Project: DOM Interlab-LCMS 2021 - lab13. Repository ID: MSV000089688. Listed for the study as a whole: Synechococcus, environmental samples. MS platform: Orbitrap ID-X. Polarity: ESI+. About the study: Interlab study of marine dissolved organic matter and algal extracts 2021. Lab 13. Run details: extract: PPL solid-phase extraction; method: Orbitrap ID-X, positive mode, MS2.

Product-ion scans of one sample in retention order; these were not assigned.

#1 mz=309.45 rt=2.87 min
59.11: 48.8
69.10: 4.6
81.11: 3.0
97.12: 4.9
109.14: 2.9
109.17: 4.5
117.21: 7.7
127.17: 5.0
146.23: 4.5
173.55: 8.3
201.28: 5.4
205.30: 5.1
231.34: 7.0
232.29: 2.5
274.38: 5.2
277.39: 8.7
291.42: 19.8
292.41: 9.6
309.41: 13.5
309.45: 100.0
309.49: 37.5
309.53: 5.2

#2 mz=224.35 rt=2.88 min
57.00: 9.1
58.12: 5.5
60.14: 4.6
73.01: 4.8
79.13: 8.5
91.04: 4.5
91.14: 6.0
93.16: 28.0
95.14: 2.6
98.07: 8.6
114.08: 100.0
119.17: 2.6
121.18: 10.1
132.11: 16.6
133.09: 2.7
138.10: 3.0
142.10: 53.0
156.13: 4.6
160.13: 24.0
164.23: 3.1
165.22: 20.5
178.13: 2.6
201.17: 3.1
206.29: 2.3
210.28: 2.8
224.31: 3.6
224.35: 55.3
224.39: 31.3

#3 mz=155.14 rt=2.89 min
55.07: 2.3
55.11: 6.4
67.12: 15.5
69.10: 2.3
71.12: 4.9
73.01: 86.6
73.15: 8.6
79.13: 4.3
81.15: 9.9
91.04: 70.6
95.14: 24.5
95.18: 9.0
97.12: 7.7
97.16: 6.4
109.07: 11.1
109.17: 13.3
113.17: 5.2
114.08: 100.0
114.20: 19.5
127.20: 10.8
132.10: 18.9
146.85: 2.1
146.85: 2.9
155.19: 2.4
155.20: 2.2
155.22: 40.0
155.26: 5.9
155.31: 21.0

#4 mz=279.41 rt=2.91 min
57.13: 3.8
95.14: 2.4
149.17: 23.9
163.25: 3.7
173.22: 1.6
173.54: 4.3
175.30: 2.7
201.25: 1.9
217.35: 6.8
219.27: 49.2
219.33: 3.3
220.28: 3.0
229.32: 3.4
233.36: 2.7
234.34: 2.2
247.35: 6.7
261.38: 27.7
262.37: 4.0
279.37: 100.0
279.41: 87.2
279.45: 12.5

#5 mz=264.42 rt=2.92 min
101.16: 28.4
127.16: 20.3
139.18: 29.9
146.85: 19.1
146.86: 22.3
153.21: 28.5
166.29: 27.2
181.23: 57.4
188.26: 29.9
192.29: 27.9
199.26: 31.7
206.29: 45.8
206.32: 48.1
207.27: 51.6
217.28: 25.3
217.31: 52.2
234.31: 56.9
234.34: 40.6
235.34: 100.0
248.34: 43.5
248.37: 70.1
248.41: 41.8
249.37: 56.2

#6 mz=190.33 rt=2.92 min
61.09: 1.1
67.12: 6.9
71.16: 13.8
81.15: 94.9
84.13: 10.8
91.04: 1.9
95.18: 100.0
98.16: 34.9
98.19: 10.5
99.18: 38.6
106.07: 4.4
112.22: 12.2
121.15: 3.6
123.20: 29.2
140.25: 70.8
149.12: 3.1
149.17: 31.2
155.26: 21.5
158.27: 7.9
167.15: 6.4
172.30: 16.7
173.29: 13.0
190.24: 1.3
190.33: 83.8

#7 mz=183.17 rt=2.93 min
57.00: 16.2
67.12: 2.6
73.01: 11.0
81.15: 2.7
87.11: 1.8
91.04: 8.1
93.16: 2.5
95.18: 4.7
98.07: 3.5
99.14: 3.4
101.06: 2.2
105.17: 2.2
109.17: 2.4
114.08: 100.0
119.06: 1.8
119.09: 6.3
123.20: 8.2
127.18: 2.5
132.11: 20.5
137.23: 2.2
142.10: 17.6
151.23: 3.1
160.13: 7.9
165.25: 2.3
165.30: 3.0
183.28: 5.0
183.30: 3.9
183.33: 6.9

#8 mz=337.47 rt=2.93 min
65.93: 4.1
173.54: 16.2
173.55: 7.1
180.28: 7.1
198.18: 4.5
203.31: 6.9
246.36: 6.7
277.39: 6.8
287.39: 8.1
293.44: 7.4
305.42: 19.3
319.45: 43.0
319.48: 6.6
320.43: 9.4
337.44: 7.6
337.47: 100.0
337.51: 72.8
337.55: 25.3

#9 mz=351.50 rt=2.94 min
65.04: 2.9
78.94: 3.0
146.84: 3.7
146.85: 3.8
146.86: 3.7
160.26: 5.3
174.09: 3.2
185.88: 3.5
190.04: 3.0
217.31: 6.0
234.14: 3.4
273.39: 6.6
277.39: 7.0
289.44: 5.4
291.42: 6.7
301.42: 15.7
315.45: 5.6
319.44: 16.5
333.47: 16.6
334.47: 5.3
335.46: 6.3
351.47: 12.7
351.50: 100.0
351.54: 47.5
351.58: 4.9

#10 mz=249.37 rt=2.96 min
56.01: 3.3
61.00: 3.6
69.10: 4.9
97.16: 6.9
105.14: 10.7
111.15: 7.3
119.20: 8.0
139.18: 8.3
173.54: 15.4
181.23: 9.9
186.16: 5.9
189.29: 8.6
199.26: 3.6
204.14: 9.9
204.28: 12.4
204.30: 7.4
217.31: 11.2
227.18: 10.9
231.31: 12.4
231.34: 22.6
232.31: 23.2
249.33: 27.2
249.37: 100.0
249.41: 22.2
249.42: 15.4
249.43: 7.7

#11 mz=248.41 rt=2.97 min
91.14: 7.1
124.20: 3.2
127.16: 2.6
139.18: 6.2
139.21: 5.4
160.04: 2.1
160.23: 3.2
163.20: 2.2
167.24: 4.4
173.54: 9.2
181.23: 2.7
186.30: 4.0
199.26: 2.6
228.93: 2.7
230.35: 3.9
230.38: 4.8
231.34: 4.0
248.34: 3.7
248.37: 70.0
248.41: 100.0
248.43: 3.5
248.45: 4.8
248.48: 4.0

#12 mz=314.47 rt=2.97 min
70.13: 8.4
76.11: 4.7
81.15: 10.9
102.16: 7.6
105.14: 24.0
109.21: 11.2
127.20: 15.8
129.88: 4.4
146.85: 7.0
146.86: 6.0
149.21: 100.0
154.20: 5.0
161.02: 5.1
167.24: 10.1
173.54: 8.9
195.92: 5.0
228.17: 12.5
240.40: 20.8
256.23: 16.9
279.51: 13.0
314.43: 7.7
314.45: 7.9
314.47: 28.8
314.49: 16.9
314.51: 53.6
314.54: 7.7

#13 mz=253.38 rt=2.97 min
59.11: 15.0
87.13: 35.5
89.15: 65.5
95.18: 4.7
103.14: 100.0
103.18: 5.8
121.21: 20.6
126.14: 6.7
131.20: 21.5
133.22: 35.1
136.21: 8.9
173.54: 5.3
179.25: 5.6
193.29: 5.6
207.33: 13.1
235.34: 5.0
253.28: 2.1
253.32: 1.9
253.37: 18.9
253.41: 20.0

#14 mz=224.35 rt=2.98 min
57.00: 7.8
58.12: 6.2
60.14: 3.6
73.01: 6.3
79.13: 8.2
91.04: 3.8
91.14: 5.9
93.16: 27.1
98.07: 7.5
114.08: 100.0
119.06: 2.3
119.17: 2.9
121.18: 9.6
132.10: 17.4
138.10: 2.2
142.10: 53.4
150.28: 3.9
156.13: 4.3
160.13: 23.8
164.23: 2.3
165.22: 19.0
178.13: 2.6
192.26: 2.6
206.32: 4.4
210.28: 3.0
224.31: 4.8
224.35: 51.9
224.39: 30.6

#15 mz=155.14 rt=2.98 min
55.11: 12.2
67.12: 2.4
73.01: 15.9
73.15: 61.9
81.15: 1.9
83.17: 6.7
85.15: 1.4
91.04: 14.0
95.11: 0.7
95.14: 3.1
95.18: 2.1
97.12: 1.0
97.16: 1.2
109.07: 3.4
109.17: 2.3
114.08: 18.8
114.20: 3.6
123.17: 0.8
127.20: 2.4
132.11: 11.2
137.16: 0.8
155.14: 1.6
155.19: 1.1
155.22: 6.1
155.26: 1.1
155.31: 100.0

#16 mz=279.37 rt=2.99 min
57.13: 2.6
81.15: 1.8
146.85: 1.4
149.17: 21.3
172.09: 1.3
175.30: 2.3
188.28: 2.0
201.25: 11.6
217.35: 4.7
218.33: 4.1
219.27: 35.7
219.33: 3.6
220.28: 1.6
229.32: 2.1
233.36: 3.5
235.38: 2.2
247.35: 12.9
261.38: 32.5
279.37: 100.0
279.41: 99.3
279.45: 12.4
279.49: 3.4

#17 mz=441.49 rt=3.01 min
166.21: 0.5
211.28: 1.6
223.33: 2.4
226.29: 2.0
241.36: 1.8
253.37: 2.0
258.35: 2.2
267.40: 2.2
271.36: 2.5
283.41: 35.4
284.41: 4.6
285.43: 18.5
286.43: 2.1
297.44: 1.6
299.42: 4.1
313.45: 6.0
314.46: 3.0
426.45: 1.4
441.42: 0.6
441.49: 100.0

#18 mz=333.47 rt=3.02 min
115.13: 3.1
144.21: 4.5
149.21: 9.0
150.21: 8.4
165.22: 5.0
167.24: 8.0
173.54: 4.9
173.55: 11.2
242.34: 9.3
255.37: 6.7
287.42: 5.1
314.32: 3.6
315.45: 76.4
315.47: 14.1
316.45: 8.9
333.44: 6.4
333.47: 100.0
333.51: 29.4

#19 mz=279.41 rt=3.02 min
69.10: 1.3
85.11: 1.5
149.17: 27.1
173.22: 1.2
173.54: 3.1
188.28: 2.9
201.25: 1.2
202.32: 2.7
217.35: 3.5
218.33: 2.8
219.27: 47.1
219.33: 3.8
220.28: 3.1
229.32: 3.0
233.36: 4.6
234.34: 2.9
247.35: 11.6
261.38: 37.6
262.33: 1.2
262.40: 4.3
279.37: 100.0
279.41: 95.8
279.45: 8.7
279.49: 2.3

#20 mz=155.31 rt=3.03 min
55.11: 10.0
67.12: 1.3
73.01: 11.0
73.15: 62.3
81.15: 1.5
83.17: 6.1
91.04: 9.1
95.14: 1.8
95.18: 1.2
97.16: 1.0
109.07: 1.1
109.17: 1.2
114.08: 14.2
114.20: 2.6
127.20: 1.5
132.11: 3.4
137.16: 0.6
155.19: 0.7
155.22: 3.2
155.26: 1.1
155.31: 100.0

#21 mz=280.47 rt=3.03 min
84.13: 2.5
138.26: 6.1
149.17: 1.3
150.18: 1.5
166.25: 2.2
173.55: 2.6
194.31: 2.0
196.33: 4.9
219.27: 0.9
220.28: 2.9
224.35: 2.2
262.39: 2.2
262.44: 1.9
263.40: 2.3
280.37: 8.0
280.39: 4.5
280.41: 5.1
280.43: 23.8
280.47: 100.0
280.50: 2.3

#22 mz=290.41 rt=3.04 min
126.18: 54.4
138.19: 98.1
139.20: 48.7
173.54: 71.8
176.32: 43.7
218.33: 36.5
226.88: 15.7
233.31: 44.8
233.36: 28.3
247.39: 42.8
251.30: 89.0
251.34: 28.5
260.39: 42.1
274.38: 45.2
274.42: 100.0
274.45: 34.5
275.38: 66.0
275.41: 53.5

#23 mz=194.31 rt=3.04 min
58.12: 7.8
71.01: 7.9
71.03: 3.2
89.04: 4.3
91.14: 5.6
110.07: 2.7
112.08: 20.4
112.10: 3.0
130.11: 3.5
130.15: 2.6
134.23: 10.9
135.18: 33.6
146.85: 3.0
146.86: 2.3
148.22: 4.2
149.21: 8.2
161.24: 6.9
162.22: 7.5
162.25: 17.5
176.25: 5.2
176.28: 16.7
176.32: 4.9
177.29: 4.9
181.24: 6.4
194.24: 5.2
194.27: 26.5
194.31: 100.0
194.35: 24.9

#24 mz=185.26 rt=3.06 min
55.07: 34.3
79.13: 53.0
81.11: 2.6
83.13: 11.6
85.04: 28.4
85.11: 51.4
91.14: 9.4
93.16: 42.8
97.16: 16.7
103.07: 8.3
107.16: 39.0
107.19: 9.7
111.15: 10.5
117.09: 10.2
118.10: 12.7
121.09: 5.0
121.10: 3.4
121.18: 100.0
125.15: 4.0
125.18: 43.5
139.21: 19.8
144.14: 3.9
149.21: 58.8
167.24: 14.9
167.27: 9.2
173.54: 13.4
185.24: 2.5
185.26: 21.7

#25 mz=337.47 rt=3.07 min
64.08: 4.0
68.03: 4.4
70.13: 8.7
98.12: 6.6
99.14: 6.4
154.20: 4.6
173.54: 25.4
215.29: 5.8
263.36: 8.9
277.39: 11.4
287.39: 10.9
291.42: 7.2
293.44: 5.9
305.42: 21.3
306.42: 6.7
319.45: 35.9
337.44: 6.8
337.47: 100.0
337.51: 76.5
337.55: 48.7

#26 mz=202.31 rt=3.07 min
55.07: 8.3
79.13: 10.4
83.13: 2.1
85.11: 20.1
93.16: 11.4
107.16: 14.9
111.19: 2.4
121.18: 45.9
125.18: 10.6
139.21: 10.6
144.24: 2.4
149.21: 48.1
167.24: 14.5
173.54: 1.8
185.26: 100.0
202.29: 2.9
202.31: 12.6
202.32: 2.3

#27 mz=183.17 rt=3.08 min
57.00: 15.3
67.12: 2.3
73.01: 10.8
81.15: 2.5
91.04: 8.5
95.14: 2.8
95.18: 6.3
98.07: 5.4
99.14: 2.9
105.17: 2.7
109.17: 3.3
109.18: 2.2
114.08: 100.0
119.09: 5.9
123.17: 2.2
123.20: 9.6
132.10: 17.5
137.23: 2.6
142.10: 18.8
142.12: 2.1
151.22: 2.4
155.14: 2.2
160.13: 7.8
165.25: 3.1
165.30: 3.3
183.28: 4.8
183.30: 3.6
183.33: 3.2

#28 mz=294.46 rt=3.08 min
58.12: 2.4
96.18: 4.7
120.20: 4.3
134.23: 2.0
143.97: 0.9
173.54: 3.3
230.38: 3.1
235.34: 2.2
248.41: 4.5
263.36: 2.1
276.40: 2.4
276.43: 5.2
277.39: 3.9
294.39: 2.3
294.42: 8.5
294.46: 100.0
294.50: 27.5

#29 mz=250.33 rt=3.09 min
54.98: 3.0
72.94: 3.3
99.08: 4.8
105.14: 30.5
115.04: 2.7
122.94: 2.9
162.25: 5.2
168.13: 3.4
173.54: 5.2
173.55: 11.1
176.28: 5.7
177.24: 10.1
186.11: 3.1
190.31: 6.5
203.27: 5.4
204.14: 4.1
204.28: 37.6
204.30: 6.1
209.15: 6.9
215.04: 3.1
232.31: 90.4
232.36: 6.5
232.37: 8.0
250.33: 24.6
250.35: 32.5
250.39: 100.0
250.43: 66.9

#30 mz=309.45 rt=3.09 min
59.11: 44.1
69.10: 3.5
117.21: 5.8
127.16: 3.4
146.85: 3.0
146.86: 2.9
173.54: 4.5
204.30: 5.0
206.32: 5.0
218.33: 5.0
245.13: 3.2
246.36: 6.3
249.37: 11.5
263.40: 6.8
274.38: 5.2
277.39: 18.0
291.42: 32.4
292.41: 8.3
309.42: 11.2
309.45: 100.0
309.49: 30.2

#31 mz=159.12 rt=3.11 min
53.09: 5.8
55.99: 49.4
57.09: 12.2
67.12: 4.1
71.12: 100.0
72.00: 4.0
73.01: 11.5
77.01: 5.7
81.11: 4.8
85.11: 43.6
85.15: 7.0
91.04: 11.2
95.14: 4.9
99.14: 16.3
108.06: 5.3
113.17: 49.3
114.08: 4.6
115.09: 43.9
118.08: 7.0
127.16: 11.8
131.18: 4.5
136.08: 15.5
138.12: 5.5
145.19: 7.6
154.11: 8.1
159.22: 7.5
159.24: 5.9
159.27: 4.5

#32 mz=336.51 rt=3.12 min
60.12: 6.7
68.01: 2.8
69.10: 3.3
70.13: 30.7
89.15: 9.2
91.89: 2.7
107.95: 3.0
111.15: 6.4
112.20: 8.1
151.25: 7.3
173.54: 16.7
208.25: 3.4
238.95: 2.9
271.71: 2.9
277.39: 7.1
277.43: 6.0
305.42: 10.9
319.45: 25.8
319.49: 8.5
336.48: 31.3
336.51: 97.7
336.53: 13.0
336.55: 100.0

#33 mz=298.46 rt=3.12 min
64.04: 1.7
86.00: 1.8
87.13: 6.0
112.19: 3.4
114.20: 17.0
114.87: 1.9
146.83: 1.8
146.84: 2.7
146.85: 3.2
146.86: 1.7
146.87: 2.3
149.17: 2.0
173.54: 3.9
177.27: 2.8
178.26: 2.8
182.91: 2.1
200.33: 13.9
234.34: 2.9
264.39: 2.7
280.43: 4.3
280.47: 3.5
280.51: 2.8
298.42: 5.8
298.44: 8.4
298.46: 35.4
298.50: 100.0

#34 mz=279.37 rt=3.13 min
57.13: 2.4
65.01: 0.9
87.12: 0.8
113.12: 0.9
149.17: 20.1
155.94: 0.9
169.05: 0.8
173.55: 1.7
188.28: 2.1
201.25: 9.6
201.30: 2.6
202.32: 3.4
219.27: 34.2
220.28: 1.6
229.32: 2.1
233.36: 2.4
247.35: 8.5
261.38: 15.8
262.37: 2.3
262.40: 2.9
279.37: 100.0
279.41: 40.5
279.45: 10.5
279.49: 3.1
279.51: 1.7

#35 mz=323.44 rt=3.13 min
121.15: 1.4
122.11: 1.4
123.18: 3.6
173.54: 9.0
231.31: 4.1
232.13: 1.4
255.33: 5.9
259.36: 3.5
263.36: 3.3
273.36: 12.1
278.41: 3.2
287.39: 36.3
291.39: 11.6
305.42: 25.9
305.45: 4.3
306.44: 3.6
323.44: 100.0
323.48: 39.5
323.52: 11.8

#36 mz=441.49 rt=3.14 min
111.15: 6.8
114.20: 11.8
115.13: 4.7
131.09: 4.3
148.88: 5.2
173.54: 28.7
200.24: 4.4
201.81: 5.8
224.33: 10.3
238.33: 7.6
250.02: 4.6
266.39: 7.0
283.41: 8.4
284.41: 100.0
285.41: 8.3
286.43: 49.6
300.42: 9.1
301.37: 5.0
314.45: 17.8
346.38: 4.7
391.86: 4.9
407.54: 7.2
412.59: 14.5
414.77: 5.5
425.53: 12.5
425.57: 8.2
434.97: 5.2

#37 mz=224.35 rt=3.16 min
57.00: 6.6
58.12: 10.9
60.14: 7.3
73.01: 10.1
79.13: 15.8
91.04: 5.0
91.14: 11.5
93.16: 51.6
95.14: 8.0
114.08: 100.0
119.17: 4.3
121.18: 19.3
132.11: 56.7
133.09: 5.4
142.10: 32.5
155.14: 7.2
156.13: 10.6
160.13: 59.4
165.22: 32.1
173.54: 9.2
178.13: 7.2
183.17: 5.0
201.17: 7.0
206.32: 4.4
224.31: 7.6
224.35: 96.5
224.39: 50.8
224.42: 5.5

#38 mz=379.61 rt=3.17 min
71.16: 7.7
105.14: 4.5
114.20: 4.2
169.22: 1.3
173.54: 7.2
173.82: 1.3
179.21: 2.2
204.28: 4.1
232.31: 85.0
233.31: 14.3
250.33: 100.0
251.34: 14.5
255.13: 1.1
283.46: 4.8
335.27: 1.3
347.47: 2.0
361.50: 3.4
362.52: 2.1
379.49: 2.9
379.53: 12.5
379.56: 17.1
379.60: 3.1

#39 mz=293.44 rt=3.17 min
85.11: 2.3
93.12: 2.3
99.14: 4.9
101.16: 4.9
104.08: 3.2
107.19: 3.8
127.17: 2.7
146.85: 3.5
149.17: 3.6
154.82: 2.5
173.54: 4.4
230.38: 3.8
233.32: 6.3
233.36: 4.1
247.39: 6.5
248.37: 4.7
261.38: 6.5
275.37: 7.7
275.41: 21.0
276.43: 5.9
293.40: 22.4
293.44: 100.0
293.48: 30.0

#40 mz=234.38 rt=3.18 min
72.12: 4.4
74.13: 3.5
83.13: 3.8
85.11: 1.4
108.07: 0.7
110.17: 12.6
114.08: 0.8
114.17: 3.8
116.19: 5.4
128.20: 7.3
142.09: 0.6
152.22: 6.2
160.26: 3.2
173.54: 3.2
174.30: 16.3
176.21: 0.6
189.11: 0.9
194.12: 0.8
202.31: 8.9
202.32: 12.2
212.15: 1.4
234.34: 7.2
234.38: 100.0
234.42: 5.8

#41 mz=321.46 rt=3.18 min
85.11: 2.0
86.92: 1.5
138.19: 8.5
162.25: 2.4
168.23: 4.2
173.54: 5.6
259.40: 8.8
262.37: 3.1
276.36: 2.5
277.43: 4.2
289.40: 5.6
303.43: 12.9
304.42: 2.9
304.43: 2.7
321.43: 5.2
321.46: 100.0
321.50: 29.5
321.54: 3.3

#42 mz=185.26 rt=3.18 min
55.07: 22.4
57.09: 7.9
79.13: 46.0
83.13: 12.1
85.04: 21.8
85.11: 43.4
91.14: 7.3
93.16: 35.5
95.14: 7.1
97.16: 6.8
103.07: 6.2
107.16: 42.5
111.15: 7.0
117.09: 10.6
118.10: 14.5
121.08: 2.8
121.10: 3.2
121.18: 100.0
125.18: 19.1
135.18: 6.0
139.21: 19.8
140.13: 2.6
144.14: 4.0
149.21: 53.4
167.24: 12.1
173.54: 6.9
185.24: 19.5
185.26: 26.5

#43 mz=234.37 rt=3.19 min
72.12: 3.9
74.13: 4.3
85.11: 1.2
86.15: 3.2
98.13: 0.7
110.17: 11.1
111.15: 3.0
114.17: 3.3
116.19: 3.7
128.20: 7.6
146.84: 0.6
146.86: 0.7
152.10: 0.8
152.22: 6.7
160.26: 3.8
174.30: 16.8
189.11: 0.9
194.12: 1.5
202.31: 10.8
202.32: 11.0
234.34: 8.8
234.38: 100.0
234.42: 5.8

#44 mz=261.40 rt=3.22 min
84.13: 53.1
86.15: 3.0
86.18: 100.0
102.16: 2.2
114.17: 2.1
130.18: 14.5
132.23: 68.1
142.19: 5.4
152.26: 2.4
169.25: 3.6
170.29: 1.9
198.31: 19.0
244.36: 16.8
261.38: 6.3
261.40: 18.4
261.42: 2.8

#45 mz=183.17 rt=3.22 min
57.00: 16.6
67.12: 2.4
73.01: 11.4
81.15: 4.3
91.04: 9.7
93.16: 1.9
95.18: 3.9
98.07: 5.4
99.14: 2.0
109.17: 3.5
114.08: 100.0
119.06: 2.2
119.09: 4.8
119.20: 2.0
123.20: 8.8
125.18: 2.1
132.10: 17.9
137.23: 2.4
142.10: 16.1
142.12: 2.0
151.22: 2.4
155.14: 2.3
160.13: 7.9
165.25: 2.2
183.28: 3.7
183.29: 2.2
183.30: 2.0
183.33: 2.6

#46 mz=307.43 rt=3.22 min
115.19: 6.1
146.83: 3.0
146.84: 5.2
146.85: 4.9
146.86: 2.7
173.54: 5.4
194.99: 2.8
237.74: 3.0
246.36: 7.1
247.35: 9.1
261.38: 5.3
263.40: 5.6
266.37: 5.6
275.37: 12.3
279.37: 10.9
289.40: 19.0
289.44: 6.4
290.43: 12.9
296.27: 2.7
307.40: 8.1
307.43: 96.2
307.47: 100.0
307.51: 15.3

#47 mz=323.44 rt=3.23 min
79.87: 1.8
173.54: 7.6
185.93: 1.9
224.05: 2.0
245.34: 4.0
255.33: 5.5
259.36: 4.4
263.36: 3.8
273.36: 12.9
287.39: 33.7
291.39: 9.7
291.42: 7.3
305.42: 29.4
305.45: 6.3
306.44: 5.1
323.44: 100.0
323.48: 56.6
323.52: 16.0
323.56: 4.4

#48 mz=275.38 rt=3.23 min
57.13: 2.7
59.05: 1.6
67.12: 3.1
69.14: 8.9
89.15: 2.5
99.12: 1.4
101.14: 20.5
102.16: 4.3
127.15: 2.8
140.21: 4.7
172.21: 100.0
173.55: 6.4
179.15: 1.2
215.30: 4.4
215.33: 6.0
227.12: 1.4
229.36: 3.2
257.38: 12.0
258.34: 11.0
260.81: 1.3
275.38: 14.8
275.41: 34.4
275.45: 8.7

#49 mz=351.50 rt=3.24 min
133.18: 5.7
136.21: 11.5
140.82: 4.8
146.84: 7.3
146.85: 8.1
146.86: 6.5
173.54: 9.3
185.28: 7.3
191.78: 4.6
202.85: 4.8
219.33: 7.5
274.34: 5.6
275.38: 7.3
291.42: 11.9
306.40: 7.3
310.44: 11.2
311.43: 8.2
319.44: 13.1
333.44: 11.0
333.48: 19.3
334.31: 5.2
351.47: 24.0
351.50: 100.0
351.54: 69.9
351.58: 10.6

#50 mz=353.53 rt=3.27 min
73.05: 0.8
167.25: 7.9
184.29: 7.4
195.27: 2.9
212.31: 12.0
240.34: 2.4
307.48: 8.4
308.47: 5.0
321.43: 3.1
325.51: 30.9
326.51: 3.9
335.46: 2.5
335.50: 5.5
336.44: 2.5
353.48: 5.6
353.53: 100.0
353.56: 3.4

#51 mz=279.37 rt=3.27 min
57.13: 3.4
95.18: 1.7
149.17: 23.8
173.54: 4.4
179.26: 1.8
201.25: 9.7
201.30: 1.7
216.32: 1.8
219.27: 32.9
219.33: 3.5
220.28: 1.1
230.07: 1.1
234.34: 2.0
247.35: 5.0
261.35: 2.6
261.38: 8.4
262.37: 2.8
279.37: 100.0
279.41: 32.3
279.45: 6.2
279.45: 5.6
